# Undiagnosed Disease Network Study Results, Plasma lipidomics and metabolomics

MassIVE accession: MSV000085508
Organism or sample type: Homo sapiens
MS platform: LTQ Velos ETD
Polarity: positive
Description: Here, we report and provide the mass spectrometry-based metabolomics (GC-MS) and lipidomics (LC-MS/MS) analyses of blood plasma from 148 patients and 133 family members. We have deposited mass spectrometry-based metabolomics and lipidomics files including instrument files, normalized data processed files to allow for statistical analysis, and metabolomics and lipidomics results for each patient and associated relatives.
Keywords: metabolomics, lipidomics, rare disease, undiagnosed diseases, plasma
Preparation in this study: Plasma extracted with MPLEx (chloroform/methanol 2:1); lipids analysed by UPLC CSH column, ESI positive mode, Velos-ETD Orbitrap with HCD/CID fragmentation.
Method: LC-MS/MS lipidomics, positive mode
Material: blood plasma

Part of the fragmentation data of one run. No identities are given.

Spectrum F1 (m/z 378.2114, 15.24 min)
99.059 (int. 705),
113.148 (int. 270),
115.153 (int. 376),
123.122 (int. 311),
141.139 (int. 310),
157.051 (int. 334),
248.161 (int. 415),
318.306 (int. 279),
360.280 (int. 831),
361.259 (int. 1000)

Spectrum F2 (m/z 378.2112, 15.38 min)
97.070 (int. 330),
99.107 (int. 338),
113.068 (int. 286),
115.107 (int. 337),
123.046 (int. 284),
141.132 (int. 258),
157.057 (int. 276),
248.206 (int. 251),
360.234 (int. 1000),
361.178 (int. 505)

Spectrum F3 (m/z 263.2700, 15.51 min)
132.141 (int. 1000),
205.160 (int. 23),
217.144 (int. 21),
245.218 (int. 184)

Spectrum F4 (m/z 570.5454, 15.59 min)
135.105 (int. 74),
149.150 (int. 52),
225.209 (int. 439),
271.342 (int. 56),
272.330 (int. 1000),
328.343 (int. 146),
496.601 (int. 120),
553.552 (int. 146)

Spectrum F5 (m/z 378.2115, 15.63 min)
99.052 (int. 747),
101.131 (int. 314),
113.074 (int. 370),
115.157 (int. 570),
157.116 (int. 361),
248.216 (int. 448),
318.052 (int. 327),
343.166 (int. 368),
360.242 (int. 1000),
361.256 (int. 855)

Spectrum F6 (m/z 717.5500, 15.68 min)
184.068 (int. 1000),
587.407 (int. 27),
593.523 (int. 45),
657.430 (int. 25),
699.592 (int. 243),
700.564 (int. 50),
717.552 (int. 151)

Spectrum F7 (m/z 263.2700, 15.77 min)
132.113 (int. 1000),
146.177 (int. 36),
217.249 (int. 25),
245.186 (int. 177)

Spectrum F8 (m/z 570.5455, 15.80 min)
135.121 (int. 81),
225.202 (int. 471),
254.293 (int. 179),
272.325 (int. 1000),
328.380 (int. 192),
496.557 (int. 172),
514.511 (int. 88),
553.439 (int. 136)

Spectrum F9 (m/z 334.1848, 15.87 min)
97.072 (int. 298),
101.104 (int. 203),
113.110 (int. 256),
115.057 (int. 242),
148.984 (int. 187),
169.040 (int. 238),
171.202 (int. 256),
215.166 (int. 215),
316.270 (int. 921),
317.158 (int. 1000)

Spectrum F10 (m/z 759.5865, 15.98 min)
504.311 (int. 432),
574.567 (int. 505),
619.271 (int. 880),
629.461 (int. 605),
699.550 (int. 522),
700.556 (int. 1000),
701.609 (int. 581),
729.729 (int. 719),
741.711 (int. 650),
742.639 (int. 617)

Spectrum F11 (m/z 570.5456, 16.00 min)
135.146 (int. 68),
225.231 (int. 430),
254.320 (int. 207),
272.334 (int. 1000),
328.346 (int. 178),
496.713 (int. 146)

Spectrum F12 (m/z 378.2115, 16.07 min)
97.097 (int. 569),
99.106 (int. 811),
111.047 (int. 306),
113.048 (int. 353),
115.127 (int. 523),
157.192 (int. 478),
248.115 (int. 488),
318.033 (int. 332),
360.322 (int. 1000),
361.293 (int. 965)

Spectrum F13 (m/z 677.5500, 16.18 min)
184.073 (int. 1000),
185.077 (int. 295),
186.077 (int. 137)

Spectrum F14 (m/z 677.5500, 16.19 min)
184.086 (int. 1000),
185.049 (int. 300),
186.049 (int. 149),
658.835 (int. 42),
659.650 (int. 170),
677.541 (int. 128)

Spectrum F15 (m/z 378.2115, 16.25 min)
97.117 (int. 554),
99.115 (int. 588),
113.119 (int. 429),
115.087 (int. 406),
123.133 (int. 319),
157.028 (int. 488),
248.183 (int. 349),
343.251 (int. 354),
360.299 (int. 1000),
361.240 (int. 799)

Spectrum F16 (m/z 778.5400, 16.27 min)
184.049 (int. 1000),
207.982 (int. 54),
570.634 (int. 23),
690.555 (int. 31),
718.504 (int. 64),
719.555 (int. 39),
759.913 (int. 21),
760.588 (int. 42)

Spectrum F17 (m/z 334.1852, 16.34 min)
99.122 (int. 160),
101.080 (int. 260),
115.064 (int. 152),
123.087 (int. 147),
169.061 (int. 227),
171.129 (int. 354),
215.143 (int. 451),
299.236 (int. 159),
316.262 (int. 760),
317.141 (int. 1000)

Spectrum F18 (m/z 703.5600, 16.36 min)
184.093 (int. 1000),
185.076 (int. 269),
186.073 (int. 75),
684.679 (int. 55),
685.638 (int. 106)

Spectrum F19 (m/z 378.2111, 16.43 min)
97.068 (int. 402),
99.058 (int. 520),
113.110 (int. 391),
115.102 (int. 649),
123.125 (int. 395),
157.048 (int. 339),
248.198 (int. 427),
360.309 (int. 1000),
361.236 (int. 801),
369.174 (int. 449)

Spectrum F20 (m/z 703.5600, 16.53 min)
184.088 (int. 1000),
185.069 (int. 252),
186.068 (int. 81),
684.664 (int. 57),
685.639 (int. 108)

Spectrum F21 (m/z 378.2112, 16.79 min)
99.075 (int. 729),
111.105 (int. 396),
113.027 (int. 511),
115.133 (int. 415),
141.163 (int. 411),
157.004 (int. 353),
248.217 (int. 398),
318.179 (int. 345),
360.327 (int. 1000),
361.205 (int. 725)

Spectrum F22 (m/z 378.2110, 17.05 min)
97.132 (int. 321),
99.035 (int. 495),
100.994 (int. 320),
113.109 (int. 221),
115.059 (int. 380),
123.116 (int. 218),
140.974 (int. 217),
157.026 (int. 266),
360.267 (int. 1000),
361.299 (int. 824)

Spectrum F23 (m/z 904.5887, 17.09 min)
576.476 (int. 225),
600.297 (int. 193),
627.652 (int. 439),
758.244 (int. 214),
774.486 (int. 209),
844.698 (int. 552),
885.687 (int. 464),
886.672 (int. 573),
887.693 (int. 1000),
904.580 (int. 852)

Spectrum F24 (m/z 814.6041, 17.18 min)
95.085 (int. 52),
146.982 (int. 400),
184.073 (int. 301),
341.304 (int. 67),
342.307 (int. 103),
343.314 (int. 50),
609.486 (int. 192),
629.540 (int. 86),
631.468 (int. 1000),
755.460 (int. 92)

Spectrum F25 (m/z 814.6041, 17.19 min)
627.542 (int. 70),
628.613 (int. 105),
629.617 (int. 489),
631.537 (int. 63),
755.526 (int. 752),
756.627 (int. 1000)

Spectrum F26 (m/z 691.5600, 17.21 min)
124.999 (int. 31),
184.073 (int. 1000),
185.077 (int. 249),
186.077 (int. 108)

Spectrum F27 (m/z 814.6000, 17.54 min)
184.073 (int. 1000),
341.304 (int. 130),
342.308 (int. 160),
343.312 (int. 71),
458.233 (int. 134),
502.328 (int. 76),
629.543 (int. 274),
631.470 (int. 75),
694.450 (int. 51),
814.590 (int. 122)

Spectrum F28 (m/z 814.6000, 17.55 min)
627.609 (int. 112),
628.642 (int. 167),
629.620 (int. 1000),
754.522 (int. 23),
755.547 (int. 29),
756.659 (int. 77),
771.218 (int. 22)

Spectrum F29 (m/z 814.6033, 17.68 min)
502.432 (int. 91),
503.325 (int. 35),
504.461 (int. 37),
627.587 (int. 85),
628.606 (int. 97),
629.603 (int. 674),
672.788 (int. 52),
673.705 (int. 248),
674.502 (int. 56),
756.568 (int. 1000)

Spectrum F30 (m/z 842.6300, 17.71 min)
464.443 (int. 36),
502.471 (int. 40),
600.395 (int. 48),
659.591 (int. 33),
782.699 (int. 64),
783.654 (int. 111),
784.671 (int. 350),
804.686 (int. 1000),
805.686 (int. 264),
807.735 (int. 29)

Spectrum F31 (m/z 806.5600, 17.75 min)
184.062 (int. 232),
621.542 (int. 22),
622.524 (int. 137),
623.506 (int. 44),
745.711 (int. 114),
746.550 (int. 1000),
747.455 (int. 346)

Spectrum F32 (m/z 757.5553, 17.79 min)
184.034 (int. 1000),
185.036 (int. 249),
186.017 (int. 81),
757.546 (int. 109)

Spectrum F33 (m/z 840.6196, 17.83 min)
502.357 (int. 104),
655.684 (int. 278),
657.608 (int. 140),
780.755 (int. 148),
781.550 (int. 1000),
782.595 (int. 651),
804.501 (int. 73),
808.774 (int. 86),
822.741 (int. 213),
823.660 (int. 83)

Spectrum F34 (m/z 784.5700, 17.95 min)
184.057 (int. 1000),
185.034 (int. 165),
186.006 (int. 31),
724.483 (int. 86),
725.444 (int. 65)

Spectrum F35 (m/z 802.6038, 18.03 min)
146.982 (int. 261),
184.073 (int. 1000),
444.218 (int. 577),
445.221 (int. 168),
503.291 (int. 118),
618.519 (int. 214),
619.463 (int. 454),
619.526 (int. 322),
682.447 (int. 215),
683.451 (int. 106)

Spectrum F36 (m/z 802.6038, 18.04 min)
184.072 (int. 74),
617.626 (int. 63),
619.549 (int. 73),
742.582 (int. 416),
743.580 (int. 1000),
744.598 (int. 909),
745.253 (int. 38),
759.555 (int. 73),
784.671 (int. 70),
785.535 (int. 77)

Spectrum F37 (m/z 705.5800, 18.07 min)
184.056 (int. 1000),
185.053 (int. 284),
186.068 (int. 101),
686.813 (int. 55),
687.695 (int. 125)

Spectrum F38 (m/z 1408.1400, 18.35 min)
685.594 (int. 20),
686.636 (int. 31),
703.770 (int. 1000),
704.642 (int. 995),
705.576 (int. 208),
717.668 (int. 44),
718.706 (int. 46),
886.760 (int. 633),
887.703 (int. 848),
888.641 (int. 211)

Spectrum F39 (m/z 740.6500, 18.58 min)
184.040 (int. 1000),
185.063 (int. 224),
186.045 (int. 69),
599.644 (int. 31),
710.548 (int. 80),
711.239 (int. 63),
721.691 (int. 41),
722.741 (int. 117),
740.650 (int. 55)

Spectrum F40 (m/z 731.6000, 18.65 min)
184.066 (int. 1000),
185.074 (int. 279),
186.171 (int. 126),
713.709 (int. 152)

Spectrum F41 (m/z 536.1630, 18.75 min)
147.065 (int. 144),
149.045 (int. 581),
221.084 (int. 140),
281.050 (int. 1000),
299.061 (int. 768),
326.965 (int. 162),
341.017 (int. 134),
344.976 (int. 235),
359.028 (int. 115),
415.036 (int. 354)

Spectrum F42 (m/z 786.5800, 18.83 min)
125.000 (int. 42),
164.008 (int. 22),
184.073 (int. 1000),
185.077 (int. 384),
186.077 (int. 365),
187.081 (int. 73),
645.484 (int. 64)

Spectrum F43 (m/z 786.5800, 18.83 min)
184.055 (int. 1000),
185.044 (int. 438),
186.033 (int. 329),
187.074 (int. 62),
645.541 (int. 203),
663.559 (int. 21),
743.495 (int. 312),
786.569 (int. 90)

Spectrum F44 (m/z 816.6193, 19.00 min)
184.167 (int. 33),
631.582 (int. 156),
675.676 (int. 125),
757.680 (int. 42),
758.670 (int. 1000)

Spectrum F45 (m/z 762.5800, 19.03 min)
124.999 (int. 30),
184.073 (int. 1000),
185.077 (int. 436),
186.077 (int. 449),
187.081 (int. 106)

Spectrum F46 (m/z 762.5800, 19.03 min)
184.052 (int. 1000),
185.043 (int. 487),
186.058 (int. 495),
187.040 (int. 140),
188.095 (int. 21)

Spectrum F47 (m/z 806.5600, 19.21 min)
146.982 (int. 511),
184.073 (int. 39),
465.237 (int. 32),
601.518 (int. 284),
623.500 (int. 1000),
747.492 (int. 557),
806.566 (int. 331)

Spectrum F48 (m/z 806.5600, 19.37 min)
146.982 (int. 568),
184.073 (int. 102),
465.237 (int. 38),
601.518 (int. 309),
623.500 (int. 1000),
747.492 (int. 460),
806.567 (int. 238)

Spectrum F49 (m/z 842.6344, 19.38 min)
146.982 (int. 297),
184.073 (int. 237),
342.198 (int. 27),
513.097 (int. 27),
513.235 (int. 31),
515.925 (int. 30),
573.709 (int. 25),
637.516 (int. 159),
659.500 (int. 1000),
783.489 (int. 116)

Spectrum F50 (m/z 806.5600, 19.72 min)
146.982 (int. 485),
184.073 (int. 68),
491.253 (int. 27),
601.518 (int. 264),
623.500 (int. 1000),
747.492 (int. 452),
806.566 (int. 222)

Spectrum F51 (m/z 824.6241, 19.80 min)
125.000 (int. 34),
162.955 (int. 34),
164.953 (int. 36),
184.073 (int. 1000),
185.077 (int. 178),
186.078 (int. 66),
198.089 (int. 120),
641.533 (int. 21),
765.452 (int. 29)

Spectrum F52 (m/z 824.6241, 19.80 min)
184.074 (int. 92),
544.433 (int. 152),
641.724 (int. 42),
764.657 (int. 124),
765.633 (int. 1000),
766.763 (int. 117),
792.665 (int. 53),
806.869 (int. 23)

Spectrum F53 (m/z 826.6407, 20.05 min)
184.058 (int. 207),
462.382 (int. 96),
464.338 (int. 190),
764.809 (int. 80),
767.560 (int. 1000),
768.699 (int. 571),
773.728 (int. 96),
794.560 (int. 114),
796.931 (int. 85),
808.843 (int. 191)

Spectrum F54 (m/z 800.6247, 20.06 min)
184.035 (int. 1000),
185.037 (int. 228),
464.346 (int. 86),
520.381 (int. 209),
676.590 (int. 95),
741.524 (int. 143),
742.545 (int. 307),
768.712 (int. 112),
771.241 (int. 156),
800.630 (int. 214)

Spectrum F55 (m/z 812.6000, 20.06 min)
184.079 (int. 1000),
185.051 (int. 181),
186.036 (int. 27),
751.659 (int. 22),
752.561 (int. 221),
753.539 (int. 126),
769.503 (int. 26)

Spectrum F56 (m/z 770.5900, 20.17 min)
184.036 (int. 1000),
185.071 (int. 204),
186.065 (int. 42),
503.542 (int. 21)

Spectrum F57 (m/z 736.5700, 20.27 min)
125.000 (int. 35),
184.073 (int. 1000),
185.077 (int. 241),
186.077 (int. 101)

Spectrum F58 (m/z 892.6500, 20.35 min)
760.621 (int. 216),
761.631 (int. 1000),
833.598 (int. 55),
834.649 (int. 768)

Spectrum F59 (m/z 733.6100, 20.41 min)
124.999 (int. 21),
184.073 (int. 1000),
185.076 (int. 276),
186.077 (int. 107)

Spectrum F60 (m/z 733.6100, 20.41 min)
184.069 (int. 1000),
185.053 (int. 283),
186.117 (int. 116),
609.587 (int. 23),
715.654 (int. 174)

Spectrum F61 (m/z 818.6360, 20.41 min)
184.083 (int. 182),
478.399 (int. 45),
635.507 (int. 40),
677.572 (int. 50),
689.806 (int. 95),
690.697 (int. 60),
758.623 (int. 48),
759.588 (int. 335),
760.649 (int. 1000),
818.639 (int. 73)

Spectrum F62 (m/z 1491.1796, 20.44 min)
731.668 (int. 536),
732.687 (int. 423),
745.688 (int. 32),
746.704 (int. 23),
760.663 (int. 747),
761.657 (int. 591),
774.702 (int. 83),
775.668 (int. 63),
943.717 (int. 1000),
944.726 (int. 945)

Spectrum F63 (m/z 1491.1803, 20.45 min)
731.666 (int. 498),
745.689 (int. 31),
760.670 (int. 665),
774.680 (int. 81),
943.693 (int. 1000)

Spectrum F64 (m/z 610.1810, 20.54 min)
149.045 (int. 220),
221.084 (int. 392),
239.094 (int. 133),
266.999 (int. 169),
281.050 (int. 261),
285.009 (int. 395),
299.061 (int. 190),
355.069 (int. 1000),
400.984 (int. 207),
415.036 (int. 99)

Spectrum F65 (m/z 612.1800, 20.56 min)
149.045 (int. 240),
221.084 (int. 335),
223.080 (int. 130),
281.050 (int. 166),
285.009 (int. 218),
287.006 (int. 154),
355.069 (int. 635),
356.070 (int. 425),
357.067 (int. 1000),
402.982 (int. 178)

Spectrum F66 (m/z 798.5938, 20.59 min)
184.080 (int. 604),
615.558 (int. 33),
739.568 (int. 1000)

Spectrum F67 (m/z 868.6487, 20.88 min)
266.153 (int. 21),
502.339 (int. 280),
504.377 (int. 47),
506.479 (int. 112),
584.341 (int. 79),
603.726 (int. 28),
683.799 (int. 118),
808.644 (int. 269),
809.644 (int. 177),
810.711 (int. 1000)

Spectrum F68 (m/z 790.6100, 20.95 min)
124.999 (int. 35),
184.073 (int. 1000),
185.077 (int. 414),
186.077 (int. 398),
187.081 (int. 82)

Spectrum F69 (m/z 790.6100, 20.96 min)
184.051 (int. 1000),
185.070 (int. 444),
186.076 (int. 377),
187.093 (int. 78)

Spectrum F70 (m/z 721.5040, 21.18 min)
100.975 (int. 46),
184.073 (int. 1000),
185.077 (int. 203),
186.078 (int. 73),
208.890 (int. 36),
280.300 (int. 208),
371.748 (int. 37),
394.787 (int. 37),
406.654 (int. 48),
516.016 (int. 41)

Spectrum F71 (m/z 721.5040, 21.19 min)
184.148 (int. 1000),
185.119 (int. 218),
186.105 (int. 93),
284.279 (int. 86),
575.722 (int. 109),
597.638 (int. 273),
634.709 (int. 53),
663.672 (int. 207),
703.513 (int. 83),
704.614 (int. 50)

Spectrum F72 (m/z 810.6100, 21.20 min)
184.045 (int. 969),
185.069 (int. 62),
626.580 (int. 117),
627.591 (int. 47),
749.684 (int. 88),
750.585 (int. 1000),
751.575 (int. 368),
791.706 (int. 73),
792.743 (int. 96)

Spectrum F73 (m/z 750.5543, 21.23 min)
184.061 (int. 1000),
185.045 (int. 182),
364.296 (int. 93),
390.243 (int. 289),
392.247 (int. 93),
625.534 (int. 548),
626.524 (int. 524),
707.524 (int. 77),
732.558 (int. 86),
750.558 (int. 149)

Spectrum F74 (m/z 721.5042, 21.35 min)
184.044 (int. 1000),
185.158 (int. 168),
186.074 (int. 61),
479.397 (int. 27),
480.374 (int. 21),
481.457 (int. 21),
703.859 (int. 24)

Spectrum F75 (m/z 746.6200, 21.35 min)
184.083 (int. 1000),
185.046 (int. 131),
603.661 (int. 41),
604.675 (int. 89),
605.604 (int. 322),
727.721 (int. 39),
728.718 (int. 69),
746.618 (int. 24)

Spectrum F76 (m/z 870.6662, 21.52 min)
176.959 (int. 46),
184.073 (int. 1000),
214.956 (int. 49),
308.003 (int. 139),
407.350 (int. 52),
556.948 (int. 54),
606.663 (int. 56),
704.888 (int. 62)

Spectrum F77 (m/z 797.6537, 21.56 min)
184.065 (int. 1000),
185.055 (int. 67),
186.073 (int. 28),
737.589 (int. 83),
738.662 (int. 50),
779.755 (int. 131)

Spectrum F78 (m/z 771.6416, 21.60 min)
184.094 (int. 1000),
185.048 (int. 23),
711.638 (int. 113),
712.640 (int. 34),
753.751 (int. 122)

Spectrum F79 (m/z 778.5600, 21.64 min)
385.349 (int. 195),
386.321 (int. 304),
387.335 (int. 148),
389.375 (int. 356),
390.326 (int. 962),
392.347 (int. 872),
393.311 (int. 1000),
394.319 (int. 380),
759.614 (int. 214),
760.644 (int. 434)

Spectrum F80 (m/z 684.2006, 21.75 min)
149.045 (int. 297),
221.084 (int. 461),
225.043 (int. 282),
281.051 (int. 170),
285.009 (int. 187),
341.018 (int. 1000),
355.070 (int. 691),
359.028 (int. 782),
400.984 (int. 165),
429.088 (int. 407)

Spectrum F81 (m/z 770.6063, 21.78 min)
184.087 (int. 1000),
502.361 (int. 104),
508.419 (int. 24),
629.598 (int. 923),
710.621 (int. 24)

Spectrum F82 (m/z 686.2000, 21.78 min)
149.045 (int. 562),
221.084 (int. 702),
341.017 (int. 1000),
342.017 (int. 484),
343.015 (int. 994),
355.069 (int. 623),
357.067 (int. 773),
359.028 (int. 805),
361.026 (int. 826),
431.086 (int. 562)

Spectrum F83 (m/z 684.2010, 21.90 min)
149.045 (int. 349),
221.084 (int. 463),
225.043 (int. 290),
239.094 (int. 171),
281.051 (int. 177),
285.009 (int. 223),
341.017 (int. 1000),
355.069 (int. 646),
359.028 (int. 881),
429.088 (int. 329)

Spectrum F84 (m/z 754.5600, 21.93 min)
361.291 (int. 128),
362.327 (int. 219),
363.317 (int. 141),
392.391 (int. 681),
393.379 (int. 1000),
394.324 (int. 526),
735.672 (int. 95),
736.680 (int. 400)

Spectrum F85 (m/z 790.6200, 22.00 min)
184.055 (int. 1000),
185.012 (int. 160),
186.042 (int. 22),
747.513 (int. 100)

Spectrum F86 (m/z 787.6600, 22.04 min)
184.063 (int. 1000),
185.055 (int. 214),
186.112 (int. 70),
644.962 (int. 21),
766.753 (int. 23),
768.967 (int. 52),
769.770 (int. 147)

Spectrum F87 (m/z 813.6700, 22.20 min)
184.075 (int. 1000),
185.047 (int. 156),
186.048 (int. 20),
753.605 (int. 125),
754.630 (int. 27),
794.732 (int. 227),
795.724 (int. 61)

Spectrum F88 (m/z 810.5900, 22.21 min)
146.982 (int. 776),
184.073 (int. 256),
467.252 (int. 32),
605.549 (int. 362),
625.577 (int. 26),
626.576 (int. 111),
627.531 (int. 1000),
750.568 (int. 151),
751.522 (int. 766),
810.597 (int. 511)

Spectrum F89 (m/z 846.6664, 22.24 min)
530.400 (int. 38),
661.739 (int. 269),
787.650 (int. 479),
788.780 (int. 1000),
807.890 (int. 48),
816.470 (int. 104),
817.337 (int. 36),
828.891 (int. 34),
829.724 (int. 36),
837.374 (int. 27)

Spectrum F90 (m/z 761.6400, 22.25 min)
184.052 (int. 1000),
185.034 (int. 254),
186.100 (int. 95),
742.846 (int. 29),
743.758 (int. 139),
761.640 (int. 286)

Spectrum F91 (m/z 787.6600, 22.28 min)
184.074 (int. 1000),
185.123 (int. 240),
186.090 (int. 62),
768.787 (int. 59),
769.773 (int. 149)

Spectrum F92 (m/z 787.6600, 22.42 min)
184.051 (int. 1000),
185.066 (int. 197),
186.157 (int. 42),
768.741 (int. 69),
769.740 (int. 112)

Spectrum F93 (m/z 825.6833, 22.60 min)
184.046 (int. 1000),
642.589 (int. 21),
765.617 (int. 115),
766.586 (int. 190),
795.497 (int. 46),
796.322 (int. 39),
807.681 (int. 223)

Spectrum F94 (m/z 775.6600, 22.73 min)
184.058 (int. 1000),
185.031 (int. 204),
186.024 (int. 44),
756.648 (int. 163),
757.661 (int. 94)

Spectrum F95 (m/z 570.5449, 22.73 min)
135.120 (int. 92),
137.174 (int. 50),
149.189 (int. 56),
225.230 (int. 478),
272.343 (int. 1000),
299.271 (int. 516),
328.367 (int. 207),
496.592 (int. 96),
553.593 (int. 47)

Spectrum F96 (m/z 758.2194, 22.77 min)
149.045 (int. 625),
184.073 (int. 460),
221.084 (int. 500),
225.043 (int. 305),
281.051 (int. 1000),
299.062 (int. 771),
341.018 (int. 697),
355.070 (int. 480),
359.028 (int. 575),
415.037 (int. 606)

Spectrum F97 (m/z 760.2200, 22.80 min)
149.045 (int. 894),
184.073 (int. 1000),
221.084 (int. 538),
281.051 (int. 777),
283.048 (int. 401),
299.061 (int. 669),
341.017 (int. 512),
343.016 (int. 379),
359.028 (int. 410),
417.034 (int. 388)

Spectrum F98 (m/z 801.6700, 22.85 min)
184.091 (int. 1000),
185.053 (int. 164),
186.083 (int. 29),
782.783 (int. 167),
783.792 (int. 85)

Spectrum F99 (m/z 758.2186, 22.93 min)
149.045 (int. 201),
184.073 (int. 1000),
221.084 (int. 139),
225.042 (int. 89),
281.050 (int. 281),
299.061 (int. 224),
341.017 (int. 193),
355.069 (int. 127),
359.028 (int. 170),
415.036 (int. 152)

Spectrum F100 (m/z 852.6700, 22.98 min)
184.036 (int. 1000),
185.028 (int. 214),
186.136 (int. 62),
565.539 (int. 21),
668.715 (int. 23),
669.803 (int. 43),
792.752 (int. 212),
793.721 (int. 492),
809.727 (int. 45),
822.506 (int. 93)

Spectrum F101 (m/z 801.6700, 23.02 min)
184.030 (int. 1000),
185.070 (int. 147),
186.083 (int. 22),
782.785 (int. 118),
783.795 (int. 95)

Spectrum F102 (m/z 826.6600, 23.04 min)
184.073 (int. 1000),
185.053 (int. 178),
186.117 (int. 63),
630.748 (int. 21),
766.733 (int. 63),
767.687 (int. 162),
796.539 (int. 354),
797.222 (int. 178),
808.806 (int. 22)

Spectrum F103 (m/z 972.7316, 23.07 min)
546.455 (int. 50),
630.657 (int. 502),
648.668 (int. 106),
792.786 (int. 32),
810.778 (int. 25),
836.709 (int. 22),
887.747 (int. 23),
912.729 (int. 44),
954.769 (int. 1000)

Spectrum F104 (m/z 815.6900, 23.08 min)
184.050 (int. 1000),
185.016 (int. 280),
186.043 (int. 84),
691.597 (int. 28),
755.519 (int. 25),
794.555 (int. 24),
796.731 (int. 37),
797.728 (int. 308)

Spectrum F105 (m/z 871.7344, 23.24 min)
545.433 (int. 63),
633.406 (int. 55),
686.640 (int. 87),
688.605 (int. 627),
689.570 (int. 77),
812.714 (int. 574),
813.749 (int. 478),
835.911 (int. 69),
853.899 (int. 201),
871.737 (int. 1000)

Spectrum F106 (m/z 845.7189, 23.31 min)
104.107 (int. 99),
184.073 (int. 1000),
185.077 (int. 104),
264.269 (int. 84),
520.832 (int. 119),
521.331 (int. 84),
521.829 (int. 93),
612.603 (int. 149),
613.606 (int. 73),
630.621 (int. 45)

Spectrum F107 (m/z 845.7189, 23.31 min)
184.035 (int. 156),
530.086 (int. 190),
530.827 (int. 216),
630.638 (int. 415),
631.614 (int. 280),
815.928 (int. 312),
816.651 (int. 211),
827.702 (int. 302),
836.351 (int. 1000),
837.254 (int. 534)

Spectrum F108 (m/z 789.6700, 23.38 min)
184.080 (int. 1000),
185.018 (int. 190),
186.115 (int. 41),
770.720 (int. 114),
771.712 (int. 93)

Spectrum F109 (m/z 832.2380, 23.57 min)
149.045 (int. 296),
221.084 (int. 446),
225.043 (int. 166),
281.050 (int. 438),
285.009 (int. 214),
299.061 (int. 338),
341.017 (int. 227),
355.069 (int. 1000),
359.028 (int. 200),
415.036 (int. 240)

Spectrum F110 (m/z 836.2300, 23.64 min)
146.982 (int. 109),
184.073 (int. 24),
357.068 (int. 30),
612.608 (int. 22),
652.600 (int. 1000),
653.605 (int. 109),
776.593 (int. 367),
777.597 (int. 54)

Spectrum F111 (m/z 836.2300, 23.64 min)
355.106 (int. 31),
356.129 (int. 33),
357.111 (int. 60),
358.106 (int. 23),
359.197 (int. 20),
652.740 (int. 38),
653.724 (int. 21),
776.747 (int. 1000),
777.725 (int. 466)

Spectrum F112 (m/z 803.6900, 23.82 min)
184.075 (int. 1000),
185.072 (int. 184),
186.143 (int. 38),
784.755 (int. 168),
785.781 (int. 122)

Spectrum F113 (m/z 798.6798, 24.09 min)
124.999 (int. 29),
184.073 (int. 1000),
185.077 (int. 57),
264.268 (int. 38),
278.283 (int. 28)

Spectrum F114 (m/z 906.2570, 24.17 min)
149.045 (int. 439),
184.073 (int. 281),
221.084 (int. 671),
225.043 (int. 359),
281.050 (int. 468),
299.061 (int. 360),
341.017 (int. 726),
355.069 (int. 1000),
359.028 (int. 618),
429.088 (int. 321)

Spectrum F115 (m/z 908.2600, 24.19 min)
149.045 (int. 371),
221.084 (int. 696),
281.051 (int. 384),
341.017 (int. 457),
355.069 (int. 1000),
356.070 (int. 366),
357.068 (int. 453),
359.028 (int. 372),
429.088 (int. 385),
431.087 (int. 369)

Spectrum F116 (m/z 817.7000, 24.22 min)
184.072 (int. 1000),
185.020 (int. 240),
186.055 (int. 79),
798.760 (int. 59),
799.714 (int. 263)

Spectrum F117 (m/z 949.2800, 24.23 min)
641.556 (int. 298),
817.147 (int. 542),
817.921 (int. 1000),
837.924 (int. 955),
838.950 (int. 286),
867.800 (int. 284),
888.913 (int. 308),
889.798 (int. 477),
931.144 (int. 358),
932.075 (int. 511)

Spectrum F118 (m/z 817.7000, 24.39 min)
184.074 (int. 1000),
185.038 (int. 242),
186.063 (int. 99),
799.739 (int. 312)
